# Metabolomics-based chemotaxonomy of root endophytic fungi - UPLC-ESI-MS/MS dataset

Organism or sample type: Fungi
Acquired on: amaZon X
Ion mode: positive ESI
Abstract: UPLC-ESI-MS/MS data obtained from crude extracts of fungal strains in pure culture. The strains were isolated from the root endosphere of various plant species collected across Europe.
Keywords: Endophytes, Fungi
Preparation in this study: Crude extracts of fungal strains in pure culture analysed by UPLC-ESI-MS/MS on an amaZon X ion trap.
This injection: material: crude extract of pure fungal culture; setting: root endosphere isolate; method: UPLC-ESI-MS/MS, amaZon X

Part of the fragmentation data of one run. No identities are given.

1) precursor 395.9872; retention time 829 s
**STRONG** 378.290; 377.301; 311.203; 293.188; 269.156; 251.157
**WEAK** 325.213; 312.194; 307.273; 283.208

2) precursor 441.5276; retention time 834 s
**STRONG** 424.428; 423.349; 422.895; 422.410; 408.230; 391.294; 335.174; 317.328; 189.085; 175.096

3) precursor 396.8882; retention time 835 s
**STRONG** 378.258; 377.294; 312.173; 311.207; 293.152; 269.168; 251.140
**WEAK** 325.243; 307.199; 271.198

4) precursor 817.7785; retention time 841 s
**STRONG** 427.118
**WEAK** 799.234; 619.345; 477.387; 445.152; 429.196; 428.152; 409.108; 407.136; 395.164

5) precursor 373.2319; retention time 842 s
**STRONG** 355.172; 353.201; 345.215; 327.175; 287.088; 177.137; 165.035
**WEAK** 356.127; 221.086; 191.105

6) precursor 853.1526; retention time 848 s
**STRONG** 429.135; 428.149; 427.164
**WEAK** 655.292; 653.275; 447.173; 430.077

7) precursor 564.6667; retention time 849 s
**STRONG** 302.052; 284.020; 258.025
**WEAK** 547.512; 546.320; 321.147; 311.278; 308.242; 302.963; 258.974

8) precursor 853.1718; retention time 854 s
**STRONG** 429.144; 428.133; 427.147
**WEAK** 656.394; 655.295; 653.316; 448.157; 447.162; 445.115; 430.166

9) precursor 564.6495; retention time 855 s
**STRONG** 548.440; 547.439; 546.247; 531.449; 302.076; 284.044; 259.018; 258.013
**WEAK** 461.007; 421.241

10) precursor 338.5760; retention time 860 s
**STRONG** 322.317; 321.298; 303.284
**WEAK** 304.316; 254.223; 163.196; 149.155; 135.123; 123.062; 111.152

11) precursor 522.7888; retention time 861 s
**STRONG** 298.324; 270.307
**WEAK** 504.493; 415.241; 364.971; 312.116; 299.368; 271.256; 258.975; 245.147

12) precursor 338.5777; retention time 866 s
**STRONG** 322.317; 321.290; 303.282
**WEAK** 304.283; 240.191; 191.105; 163.104; 149.163; 135.164; 121.146

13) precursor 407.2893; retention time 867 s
**STRONG** 390.145; 389.133; 321.083; 198.984
**WEAK** 391.157; 388.124; 387.097; 361.161; 200.955; 177.163

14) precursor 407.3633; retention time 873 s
**STRONG** 390.140; 389.129; 387.180; 199.007
**WEAK** 388.187; 379.145; 361.139; 321.092; 200.995; 177.184

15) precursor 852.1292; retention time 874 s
**STRONG** 429.160; 428.160; 427.140
**WEAK** 835.193; 833.206; 653.390; 463.121; 447.114; 446.130; 445.126

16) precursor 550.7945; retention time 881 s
**STRONG** 298.338
**WEAK** 534.543; 532.462; 531.530; 493.101; 461.209; 450.101; 449.202; 299.338; 297.336

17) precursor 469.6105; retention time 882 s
**STRONG** 451.231; 434.238; 414.252; 407.221; 339.136; 328.188; 300.230
**WEAK** 452.363; 341.129; 328.716

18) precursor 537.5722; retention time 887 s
**STRONG** 491.338; 255.102
**WEAK** 492.366; 491.454; 483.871; 381.326; 256.107; 213.079; 198.025; 197.091

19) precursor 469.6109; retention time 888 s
**STRONG** 434.736; 427.298; 426.773; 406.724; 392.751; 339.116; 337.162; 329.227; 328.697; 328.268

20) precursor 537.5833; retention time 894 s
**STRONG** 255.105
**WEAK** 521.268; 518.359; 517.863; 497.213; 491.336; 491.073; 256.069; 213.045; 197.086

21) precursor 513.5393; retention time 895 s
**STRONG** 496.242; 495.309; 482.989; 480.677; 469.364; 427.119; 327.153; 283.192; 256.238; 255.148

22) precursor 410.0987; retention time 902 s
**STRONG** 391.140; 390.165; 284.171; 283.156; 190.065; 162.121
**WEAK** 380.245; 366.299; 350.255; 289.057

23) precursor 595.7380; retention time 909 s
**STRONG** 314.181; 313.133; 271.127; 255.117
**WEAK** 576.421; 551.293; 273.185; 271.987; 256.084; 213.057

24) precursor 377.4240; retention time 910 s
**STRONG** 307.174; 293.220; 253.167; 251.183
**WEAK** 297.212; 294.202; 283.248; 252.171; 237.168; 183.123

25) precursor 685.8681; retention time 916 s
**STRONG** 669.491; 641.170; 639.166; 620.959; 616.461; 559.753; 515.506; 515.306; 473.522; 372.772

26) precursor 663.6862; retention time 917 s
**STRONG** 608.300; 607.319; 552.269; 551.312; 495.257
**WEAK** 609.321; 553.413; 497.174; 496.241

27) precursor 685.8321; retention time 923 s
**STRONG** 669.303; 647.460; 626.428; 551.209; 515.212; 513.429; 405.209
**WEAK** 585.147; 513.241; 374.365

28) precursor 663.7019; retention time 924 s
**STRONG** 608.306; 607.316; 552.254; 551.262; 496.226; 495.228
**WEAK** 609.371; 553.254; 497.317

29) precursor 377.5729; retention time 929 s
**STRONG** 307.218; 293.203; 251.141
**WEAK** 335.227; 297.272; 294.179; 283.191; 253.186; 213.141; 199.160

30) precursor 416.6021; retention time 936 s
**STRONG** 122.097
**WEAK** 398.324; 397.270; 396.379; 387.134; 302.133; 261.134; 256.148; 165.070; 123.096

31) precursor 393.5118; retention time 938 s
**STRONG** 269.156; 268.129; 267.142
**WEAK** 375.250; 336.326; 335.223; 251.093; 245.118; 215.098; 211.108

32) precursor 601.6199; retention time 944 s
**STRONG** 349.194
**WEAK** 599.349; 561.318; 545.274; 522.419; 471.335; 460.312; 459.362; 350.149; 340.309

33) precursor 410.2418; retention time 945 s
**STRONG** 391.143; 283.139; 190.077; 162.117
**WEAK** 392.185; 390.155; 289.057; 284.162; 191.039; 134.135

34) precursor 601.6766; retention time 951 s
**STRONG** 349.185
**WEAK** 599.408; 545.357; 471.330; 460.393; 459.322; 423.311; 415.228; 351.123; 350.171

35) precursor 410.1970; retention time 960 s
**STRONG** 391.166; 289.034; 283.151; 190.057; 162.110
**WEAK** 390.121; 323.056; 287.136; 284.179; 134.100

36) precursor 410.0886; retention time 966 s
**STRONG** 283.170; 190.047; 162.105
**WEAK** 391.151; 390.094; 289.087; 288.813; 284.148; 191.096; 134.142

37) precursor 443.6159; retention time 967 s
**STRONG** 337.079; 315.170; 261.131
**WEAK** 427.085; 426.258; 425.312; 406.955; 400.319; 304.234; 247.115

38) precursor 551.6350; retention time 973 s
**STRONG** 534.474; 532.372; 509.386; 507.362; 465.206; 463.280; 323.309; 298.339; 295.218; 253.087

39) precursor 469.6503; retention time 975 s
**STRONG** 441.300; 413.246; 406.224; 393.282; 341.117; 339.143; 337.114; 328.155; 301.289; 300.250

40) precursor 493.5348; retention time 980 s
**STRONG** 382.221; 381.240
**WEAK** 383.228; 269.134

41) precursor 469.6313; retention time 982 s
**STRONG** 427.304; 414.186; 385.167; 341.168; 340.194; 339.138; 337.126; 329.192; 328.211; 300.210

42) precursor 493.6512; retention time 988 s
**STRONG** 382.261; 381.237
**WEAK** 477.304; 476.411; 475.287; 471.267; 448.213; 447.206; 369.218; 269.121

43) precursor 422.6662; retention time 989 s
**STRONG** 337.238; 336.269; 134.137
**WEAK** 350.220; 338.277; 322.268; 296.259; 195.110; 148.143; 135.142

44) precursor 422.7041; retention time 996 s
**STRONG** 337.277; 336.263; 134.112
**WEAK** 351.278; 350.306; 338.256; 322.221; 296.253; 195.068; 148.130

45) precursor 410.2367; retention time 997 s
**STRONG** 289.070; 283.157; 190.069; 162.091
**WEAK** 391.140; 390.148; 363.267; 284.188; 191.070; 134.119

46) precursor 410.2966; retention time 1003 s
**STRONG** 283.161; 190.045; 162.110
**WEAK** 391.158; 390.144; 289.062; 284.118; 191.035; 163.128; 134.122

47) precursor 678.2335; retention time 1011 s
**STRONG** 377.274; 302.101; 286.074
**WEAK** 563.248; 468.259; 378.298; 293.205; 287.047; 258.067; 253.199

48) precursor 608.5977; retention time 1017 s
**STRONG** 600.553; 590.212; 576.426; 553.397; 496.307; 439.195; 355.003; 354.241; 284.272; 268.884

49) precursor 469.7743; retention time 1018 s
**STRONG** 434.256; 426.400; 413.800; 413.228; 341.149; 339.158; 337.165; 329.179; 328.206; 300.256

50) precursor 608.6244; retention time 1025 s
**STRONG** 355.036
**WEAK** 606.369; 589.209; 561.329; 552.351; 546.575; 386.180; 358.189; 284.895; 268.950

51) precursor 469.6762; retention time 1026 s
**STRONG** 434.260; 406.225; 399.239; 341.190; 339.166; 337.167; 329.231; 328.209; 327.133; 300.248

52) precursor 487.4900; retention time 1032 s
**STRONG** 471.381; 445.199; 441.258; 427.125; 305.112
**WEAK** 468.317; 446.251; 443.291; 339.209; 315.142

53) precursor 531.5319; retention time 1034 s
**STRONG** 529.278; 515.325; 485.284; 484.975; 429.107; 428.080; 349.143
**WEAK** 514.552; 512.295; 489.341

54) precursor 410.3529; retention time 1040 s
**STRONG** 283.149; 190.057; 162.092
**WEAK** 391.134; 363.192; 289.029; 284.130; 191.054; 163.112; 134.112

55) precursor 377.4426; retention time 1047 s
**STRONG** 307.256; 294.208; 293.210; 253.149; 251.181
**WEAK** 297.194; 283.200; 252.164; 227.158; 197.086

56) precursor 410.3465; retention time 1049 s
**STRONG** 284.134; 283.119; 190.054; 162.082
**WEAK** 392.141; 391.153; 363.220; 289.129; 288.337; 190.994

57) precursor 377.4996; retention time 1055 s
**STRONG** 307.244; 293.179; 253.156; 251.159
**WEAK** 335.263; 283.139; 269.243; 227.174; 209.080; 157.071

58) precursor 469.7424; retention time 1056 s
**STRONG** 434.291; 420.273; 385.201; 341.098; 339.165; 337.125; 329.185; 328.190; 300.208; 299.193

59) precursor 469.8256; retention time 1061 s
**STRONG** 441.317; 386.261; 385.210; 341.136; 339.135; 337.159; 335.171; 327.189; 300.214
**WEAK** 413.767

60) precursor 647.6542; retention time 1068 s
**STRONG** 591.331; 442.266; 441.272; 385.227
**WEAK** 592.301; 386.231; 347.167; 329.145; 291.029; 235.032
